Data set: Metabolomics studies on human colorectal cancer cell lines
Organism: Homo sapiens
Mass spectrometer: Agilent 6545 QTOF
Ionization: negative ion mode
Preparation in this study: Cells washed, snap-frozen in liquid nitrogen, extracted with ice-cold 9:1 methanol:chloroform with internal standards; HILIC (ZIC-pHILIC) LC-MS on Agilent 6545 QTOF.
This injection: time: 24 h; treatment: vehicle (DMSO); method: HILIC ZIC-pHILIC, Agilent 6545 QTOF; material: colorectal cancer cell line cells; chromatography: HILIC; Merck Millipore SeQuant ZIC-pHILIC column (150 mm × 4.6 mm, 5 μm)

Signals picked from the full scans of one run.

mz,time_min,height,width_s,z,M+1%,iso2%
617.165,2.09,1.2e4,6,1,37,-
342.025,2.09,9.2e3,37,-,-,-
417.074,2.10,8.7e5,4,1,17,-
435.086,2.10,1.8e5,7,1,23,4
234.004,2.10,1.3e5,9,1,15,2
234.022,2.10,7.0e4,9,-,-,-
190.014,2.10,5.7e4,9,1,15,-
329.092,2.10,5.2e4,6,1,23,-
416.089,2.10,5.2e4,6,-,-,-
434.100,2.10,4.9e4,7,-,-,-
373.082,2.10,4.8e4,6,1,22,-
146.025,2.10,4.3e4,9,1,10,-
389.076,2.10,3.7e4,5,1,28,-
616.065,2.10,3.4e4,6,-,-,-
799.132,2.10,3.2e4,5,1,43,17
433.066,2.10,3.0e4,8,-,-,-
190.031,2.10,3.0e4,9,-,-,-
329.113,2.10,2.7e4,5,1,22,-
817.144,2.10,2.6e4,7,1,45,-
708.093,2.10,2.4e4,5,1,35,-
391.095,2.10,2.3e4,6,1,19,-
146.040,2.10,2.0e4,8,-,-,-
634.076,2.10,1.8e4,7,1,48,-
717.102,2.10,1.7e4,5,2,70,-
433.089,2.10,1.5e4,8,-,-,-
608.104,2.10,1.5e4,5,2,63,-
347.104,2.10,1.4e4,7,-,-,-
617.084,2.10,1.4e4,5,-,-,-
508.062,2.10,1.3e4,5,-,-,-
138.020,2.10,1.3e4,8,-,-,-
599.097,2.10,1.3e4,5,2,73,-
233.020,2.10,1.3e4,9,-,-,-
407.088,2.10,1.3e4,6,-,-,-
726.105,2.10,1.2e4,6,-,-,-
517.070,2.10,1.2e4,6,-,-,-
451.079,2.10,1.2e4,9,-,-,-
344.041,2.10,1.1e4,11,1,27,-
599.151,2.10,1.1e4,5,-,-,-
390.106,2.10,1.0e4,6,-,-,-
507.563,2.10,9.9e3,6,-,-,-
708.597,2.10,9.8e3,5,2,83,-
516.570,2.10,9.6e3,6,-,-,-
716.604,2.10,9.0e3,5,-,-,-
252.015,2.11,7.1e4,14,1,24,-
252.034,2.11,3.8e4,13,-,-,-
164.035,2.11,9.3e3,11,-,-,-
252.998,2.12,1.8e4,14,-,-,-
827.987,2.63,1.4e4,1597,-,-,-
218.993,2.74,9.1e3,50,-,-,-
435.106,2.84,1.2e4,4,-,-,-
471.942,2.86,9.7e3,57,-,-,-
130.017,2.95,9.2e3,48,-,-,-
131.013,2.97,1.3e4,48,-,-,-
352.076,3.01,1.1e4,52,-,-,-
417.096,3.07,2.4e4,5,-,-,-
778.512,3.09,3.5e4,15,1,48,21
888.608,3.09,2.0e4,15,-,-,-
904.617,3.09,1.3e4,11,1,58,-
906.630,3.09,8.7e3,11,1,56,22
489.276,3.19,1.7e4,22,-,-,-
883.531,3.21,2.3e4,23,1,52,-
911.561,3.21,9.9e3,24,1,54,-
885.547,3.23,8.2e4,22,1,53,-
473.281,3.23,5.8e4,22,1,31,6
773.532,3.23,4.9e4,24,1,79,-
787.532,3.23,1.2e4,34,-,-,-
865.498,3.23,9.8e3,20,-,-,-
861.548,3.24,6.9e4,23,1,51,-
745.498,3.24,1.6e4,21,-,-,-
859.531,3.24,1.2e4,22,1,53,-
909.546,3.24,8.6e3,25,1,64,-
788.543,3.25,8.0e4,35,1,46,-
887.562,3.25,6.1e4,22,1,45,28
655.420,3.25,1.5e4,18,1,46,14
762.520,3.25,1.1e4,37,-,-,-
465.303,3.25,9.6e3,22,-,-,-
863.564,3.26,1.3e5,23,1,47,15
835.532,3.26,8.4e4,24,1,53,17
760.512,3.26,5.4e4,36,-,-,-
833.517,3.26,3.4e4,23,1,74,-
786.527,3.26,2.5e4,36,-,-,-
807.499,3.27,1.4e4,25,1,56,-
915.595,3.27,1.2e4,19,-,-,-
732.482,3.27,1.0e4,30,1,53,-
814.557,3.28,1.0e4,30,-,-,-
807.534,3.28,9.0e3,7,1,67,-
747.516,3.29,3.3e4,30,-,-,-
253.235,3.29,1.4e4,28,1,23,-
473.398,3.29,1.2e4,27,1,41,-
340.202,3.29,9.7e3,36,-,-,-
849.591,3.29,9.6e3,41,-,-,-
339.221,3.30,2.2e4,34,1,24,-
535.518,3.30,9.7e3,32,-,-,-
281.247,3.32,7.9e4,30,1,22,-
253.216,3.32,2.9e4,28,1,20,-
744.552,3.32,2.4e4,51,1,53,-
772.527,3.32,2.1e4,37,-,-,-
648.626,3.32,1.8e4,30,1,37,13
537.508,3.32,1.8e4,26,1,49,-
775.544,3.32,1.7e4,33,1,76,-
748.525,3.33,4.7e4,38,1,44,-
761.518,3.33,2.3e4,34,-,-,-
563.549,3.33,1.3e4,32,1,47,-
699.500,3.33,1.1e4,40,-,-,-
281.267,3.34,3.9e4,29,-,-,-
746.512,3.34,3.8e4,37,-,-,-
722.510,3.34,2.2e4,44,1,46,-
726.542,3.34,1.7e4,47,1,73,-
742.535,3.35,4.6e4,41,1,47,-
536.506,3.35,4.3e4,28,-,-,-
778.555,3.35,3.4e4,52,1,46,-
790.538,3.35,2.2e4,51,-,-,-
832.602,3.35,2.1e4,49,1,55,36
714.503,3.35,1.7e4,43,1,53,-
741.584,3.35,1.1e4,28,-,-,-
820.569,3.36,1.8e5,48,1,46,15
846.585,3.36,1.2e5,46,1,50,21
646.613,3.36,5.1e4,28,1,47,-
325.204,3.36,3.4e4,32,1,23,-
742.567,3.36,2.5e4,11,-,-,-
750.537,3.36,1.4e4,45,1,40,-
529.460,3.36,1.1e4,24,1,38,-
806.588,3.37,5.0e4,51,1,48,-
804.573,3.37,2.2e4,51,1,50,-
700.525,3.37,2.0e4,45,-,-,-
780.569,3.37,1.6e4,53,-,-,-
714.540,3.37,1.2e4,39,-,-,-
672.611,3.37,8.6e3,28,1,47,-
716.522,3.38,3.9e4,45,1,43,14
311.187,3.38,3.3e4,32,1,19,-
715.566,3.38,1.7e4,32,-,-,-
720.495,3.38,1.4e4,34,1,45,-
688.490,3.38,9.8e3,41,1,46,23
818.554,3.39,7.4e4,47,1,63,-
325.183,3.39,7.0e4,32,1,19,7
795.553,3.39,1.2e4,51,1,35,-
792.539,3.41,9.2e4,48,1,50,-
283.263,3.41,4.5e4,37,-,-,-
265.166,3.41,1.3e4,28,-,-,-
659.507,3.41,1.2e4,32,-,-,-
256.236,3.41,1.0e4,32,-,-,-
311.167,3.42,6.6e4,30,1,19,-
339.199,3.42,4.3e4,35,-,-,-
766.532,3.42,3.6e4,49,1,46,-
791.534,3.42,1.1e4,44,-,-,-
701.529,3.42,1.0e4,43,-,-,-
315.136,3.42,8.6e3,24,-,-,-
794.551,3.43,3.1e4,49,-,-,-
844.572,3.43,9.9e3,45,1,58,-
255.232,3.44,5.2e4,34,-,-,-
265.147,3.44,2.6e4,27,-,-,-
752.543,3.44,9.2e3,49,-,-,-
130.993,3.44,8.9e3,53,-,-,-
808.592,3.44,8.7e3,51,1,32,-
283.282,3.45,2.4e4,34,-,-,-
297.152,3.45,2.2e4,26,-,-,-
297.171,3.45,9.8e3,41,1,23,-
284.267,3.46,9.2e3,39,-,-,-
255.251,3.48,2.7e4,33,1,21,-
765.549,3.50,9.7e3,57,-,-,-
873.666,3.51,9.5e3,62,-,-,-
279.159,3.52,1.2e4,22,-,-,-
323.149,3.53,2.0e4,22,1,19,-
323.171,3.54,1.0e4,26,1,22,-
267.159,3.54,9.7e3,42,1,21,-
309.170,3.57,3.8e4,20,-,-,-
295.154,3.57,1.4e4,19,-,-,-
293.196,3.59,3.8e4,21,1,21,-
764.545,3.59,2.4e4,68,-,-,-
293.175,3.60,7.6e4,21,1,19,12
309.191,3.60,1.9e4,20,1,22,-
271.118,3.61,2.1e4,18,-,-,-
221.154,3.61,1.1e4,31,-,-,-
271.138,3.61,1.0e4,21,-,-,-
244.137,3.61,9.2e3,16,-,-,-
763.559,3.62,3.7e4,65,-,-,-
716.549,3.65,1.6e4,3,-,-,-
230.986,3.73,1.1e4,102,-,-,-
339.220,3.81,1.0e4,16,-,-,-
209.094,3.83,1.5e4,16,1,17,-
293.196,3.87,2.0e4,14,-,-,-
417.095,3.90,1.2e4,8,-,-,-
242.176,4.09,8.9e4,24,-,-,-
242.193,4.12,4.5e4,22,1,16,-
243.179,4.14,1.4e4,25,1,13,-
478.292,4.15,9.3e3,41,-,-,-
239.140,4.26,1.2e4,80,-,-,-
444.972,4.31,8.9e3,125,-,-,-
228.160,4.33,2.6e4,16,1,19,-
228.178,4.33,1.2e4,16,1,23,-
981.995,4.34,8.4e5,703,-,-,-
297.170,4.34,7.8e4,15,1,18,4
325.197,4.34,1.4e4,11,-,-,-
235.170,4.34,1.1e4,15,1,25,-
341.159,4.35,2.5e4,16,1,22,-
341.181,4.36,1.2e4,16,-,-,-
297.191,4.39,3.8e4,16,-,-,-
394.975,4.40,8.6e3,117,-,-,-
214.162,4.50,1.3e4,6,1,17,-
214.144,4.51,2.4e4,7,1,16,-
303.144,4.51,1.4e4,7,1,20,-
241.144,4.52,4.2e4,6,1,13,-
241.161,4.52,1.9e4,6,-,-,-
237.124,4.53,6.3e4,16,1,14,-
237.143,4.53,3.0e4,5,-,-,-
61.989,4.54,2.0e4,148,-,-,-
61.999,4.54,9.7e3,145,-,-,-
119.036,4.75,1.5e5,1596,-,-,-
120.901,4.78,4.5e4,108,-,-,-
417.096,4.79,9.5e3,5,-,-,-
120.040,4.80,1.0e4,799,-,-,-
119.050,4.83,7.3e4,1597,-,-,-
120.914,4.83,2.2e4,99,-,-,-
116.921,4.84,7.1e4,107,-,-,-
118.918,4.84,6.8e4,107,-,-,-
116.907,4.86,1.4e5,108,-,-,-
118.904,4.86,1.3e5,108,-,-,-
417.096,5.16,1.1e4,5,-,-,-
196.028,5.40,2.4e4,5,1,8,-
196.044,5.41,8.8e3,7,-,-,-
417.096,5.91,1.4e4,12,1,27,-
252.015,5.91,1.4e4,64,-,-,-
435.084,5.95,1.8e4,95,-,-,-
435.106,6.04,9.6e3,5,-,-,-
435.106,6.45,9.0e3,10,-,-,-
417.095,6.62,1.4e4,9,-,-,-
255.233,6.66,9.6e3,68,1,25,-
283.264,6.73,1.3e4,62,-,-,-
996.011,6.75,4.1e4,68,1,24,-
135.971,6.89,9.0e3,54,-,-,-
417.094,6.94,1.3e4,5,1,28,-
352.076,7.02,1.5e4,80,-,-,-
311.168,7.06,1.5e4,77,-,-,-
325.184,7.07,1.4e4,76,-,-,-
248.974,7.08,1.1e7,727,-,-,-
498.953,7.09,9.6e3,39,-,-,-
471.942,7.11,1.3e4,57,-,-,-
249.976,7.14,2.9e5,496,-,-,-
1169.975,7.14,6.6e4,78,1,23,-
198.954,7.14,1.0e4,11,-,-,-
249.995,7.15,1.6e5,451,-,-,-
337.905,7.15,8.6e4,14,1,5,43
560.874,7.15,5.1e4,16,1,6,45
337.926,7.15,4.2e4,12,-,-,-
339.924,7.15,1.8e4,15,-,-,-
353.050,7.17,2.5e5,5,1,21,6
237.124,7.17,1.2e5,5,1,14,-
237.143,7.17,6.0e4,5,-,-,-
354.072,7.17,2.5e4,5,-,-,-
190.070,7.18,3.3e4,4,-,-,-
61.989,7.18,2.3e4,7,-,-,-
371.060,7.18,2.2e4,6,1,23,-
178.051,7.18,1.8e4,4,-,-,-
121.030,7.18,1.6e4,3,-,-,-
297.171,7.18,1.5e4,5,1,22,-
61.999,7.18,1.2e4,7,-,-,-
127.040,7.18,1.2e4,3,-,-,-
121.042,7.18,1.1e4,3,-,-,-
227.129,7.18,9.8e3,5,-,-,-
289.130,7.18,9.8e3,4,1,25,-
176.038,7.19,7.7e4,4,1,8,-
190.054,7.19,6.7e4,4,1,11,-
134.047,7.19,3.9e4,4,1,8,-
186.113,7.19,3.6e4,4,1,12,-
176.054,7.19,3.6e4,3,-,-,-
134.062,7.19,2.1e4,4,-,-,-
186.130,7.19,2.0e4,4,-,-,-
173.046,7.19,1.6e4,4,-,-,-
188.035,7.19,1.2e4,4,1,18,-
303.144,7.19,1.2e4,3,-,-,-
124.991,7.19,9.8e3,3,-,-,-
189.076,7.19,9.0e3,3,-,-,-
178.066,7.19,8.6e3,5,-,-,-
417.096,7.52,1.2e4,20,1,29,-
177.022,7.65,9.0e3,24,-,-,-
133.992,7.68,1.2e4,20,-,-,-
435.106,7.89,1.1e4,5,-,-,-
417.096,7.91,1.2e4,8,-,-,-
435.106,8.39,1.1e4,9,-,-,-
187.061,8.78,1.5e4,30,-,-,-
417.096,8.79,1.3e4,22,-,-,-
352.098,8.84,8.5e3,16,-,-,-
352.098,9.19,9.6e3,20,-,-,-
417.096,9.21,1.3e4,4,-,-,-
435.084,9.26,2.4e4,223,-,-,-
435.107,9.26,1.2e4,7,-,-,-
252.015,9.33,1.2e4,211,-,-,-
322.077,9.35,2.3e4,34,-,-,-
146.082,9.36,1.1e4,33,-,-,-
218.103,9.37,2.6e5,34,1,12,-
281.099,9.37,2.2e4,31,-,-,-
86.000,9.37,1.6e4,632,-,-,-
437.237,9.37,1.3e4,25,-,-,-
322.098,9.37,1.2e4,33,1,20,-
437.213,9.38,2.6e4,26,-,-,-
281.119,9.38,1.1e4,32,-,-,-
88.041,9.38,9.9e3,41,-,-,-
218.120,9.40,1.3e5,32,1,11,-
417.096,9.45,1.2e4,6,1,27,-
128.021,9.46,1.9e4,199,-,-,-
352.098,9.49,1.0e4,5,1,23,-
435.105,9.55,1.1e4,6,-,-,-
164.002,9.72,1.3e4,30,-,-,-
82.954,9.72,1.0e4,23,-,-,-
130.051,9.95,1.2e4,28,-,-,-
417.096,10.00,1.4e4,22,-,-,-
166.018,10.04,8.5e4,29,-,-,-
166.034,10.07,4.3e4,29,-,-,-
181.050,10.15,8.6e3,28,1,16,-
417.096,10.34,1.3e4,6,-,-,-
435.106,10.71,9.1e3,9,-,-,-
160.061,10.79,3.1e4,28,-,-,-
160.077,10.79,1.5e4,28,-,-,-
187.042,10.96,3.5e4,17,-,-,-
187.058,10.96,2.0e4,17,-,-,-
165.075,10.96,1.5e4,24,-,-,-
186.046,10.96,9.4e3,17,-,-,-
351.133,10.98,1.1e4,22,-,-,-
164.087,10.99,6.5e4,24,-,-,-
164.072,11.00,1.4e5,24,-,-,-
89.024,11.00,4.8e4,26,-,-,-
89.036,11.00,2.4e4,27,-,-,-
146.045,11.14,8.7e3,28,-,-,-
983.998,11.35,2.8e4,1600,-,-,-
61.989,11.48,2.8e4,290,-,-,-
982.998,11.49,1.5e5,1599,-,-,-
417.096,11.50,1.1e4,14,-,-,-
61.999,11.53,1.4e4,280,-,-,-
217.083,11.71,9.9e3,23,1,11,-
131.091,11.80,8.9e3,24,1,12,-
136.121,11.86,1.6e4,22,-,-,-
130.087,11.87,1.3e5,24,-,-,-
136.107,11.87,3.4e4,22,-,-,-
130.100,11.88,6.2e4,23,-,-,-
128.035,11.89,8.7e5,19,1,5,1
128.049,11.89,3.4e5,24,-,-,-
279.059,11.90,1.8e4,20,-,-,-
417.095,11.90,1.3e4,16,1,25,-
279.079,11.90,9.5e3,20,-,-,-
129.053,11.93,2.0e4,26,1,14,-
302.000,12.07,2.3e4,28,1,16,-
302.020,12.08,1.1e4,28,-,-,-
126.905,12.14,1.4e4,731,-,-,-
190.014,12.15,1.0e4,559,-,-,-
187.072,12.31,1.5e4,20,-,-,-
417.095,12.46,1.2e4,14,1,26,-
130.100,12.48,6.7e4,24,1,7,-
116.048,12.48,1.5e4,24,-,-,-
130.087,12.49,1.3e5,24,1,7,-
84.046,12.50,1.3e4,23,-,-,-
116.035,12.52,3.1e4,24,-,-,-
74.025,12.52,2.4e4,24,-,-,-
320.010,12.52,1.2e4,28,-,-,-
98.037,12.52,8.8e3,23,-,-,-
146.046,12.54,3.9e5,24,1,6,-
146.061,12.54,2.0e5,24,1,6,1
98.025,12.55,1.9e4,23,-,-,-
74.035,12.55,1.2e4,24,-,-,-
124.991,12.72,1.4e4,24,-,-,-
128.021,12.78,1.2e4,187,-,-,-
148.059,12.88,2.2e4,23,-,-,-
148.044,12.90,5.0e4,22,1,8,5
157.065,12.91,1.2e4,37,1,12,-
234.004,12.96,1.8e4,563,-,-,-
203.082,12.99,3.1e4,26,1,14,-
171.066,13.00,1.2e5,22,1,9,1
171.082,13.00,5.7e4,21,1,10,-
203.100,13.00,1.5e4,26,1,15,-
157.050,13.01,2.5e4,37,-,-,-
127.091,13.01,9.4e3,21,-,-,-
127.076,13.02,1.9e4,22,1,11,-
187.097,13.09,8.8e3,25,-,-,-
157.025,13.14,2.3e4,22,-,-,-
151.026,13.25,1.6e4,24,-,-,-
417.095,13.31,1.2e4,11,1,26,-
417.095,13.54,1.1e4,7,-,-,-
417.095,13.71,1.0e4,7,-,-,-
159.066,13.94,9.7e3,25,-,-,-
417.095,14.00,1.1e4,11,1,30,-
149.045,14.00,1.0e4,22,-,-,-
116.085,14.02,4.3e4,22,1,7,-
116.072,14.03,8.8e4,22,-,-,-
122.086,14.08,2.6e4,23,-,-,-
122.099,14.11,1.3e4,23,-,-,-
114.056,14.36,6.4e4,22,1,9,-
114.070,14.36,3.1e4,23,-,-,-
111.020,14.56,9.6e3,24,-,-,-
135.030,14.59,4.1e5,24,1,5,1
135.044,14.59,2.1e5,23,-,-,-
239.021,14.61,1.3e4,22,-,-,-
287.051,14.62,1.7e4,23,1,17,-
239.003,14.63,2.7e4,23,1,13,-
417.095,14.63,8.9e3,19,-,-,-
334.991,14.67,1.3e4,25,1,18,-
136.047,14.68,1.0e4,23,-,-,-
308.994,14.69,1.1e4,22,-,-,-
316.980,14.69,1.0e4,24,-,-,-
85.030,14.74,8.7e3,31,-,-,-
129.019,14.76,1.5e4,32,-,-,-
180.083,14.85,6.0e4,22,-,-,-
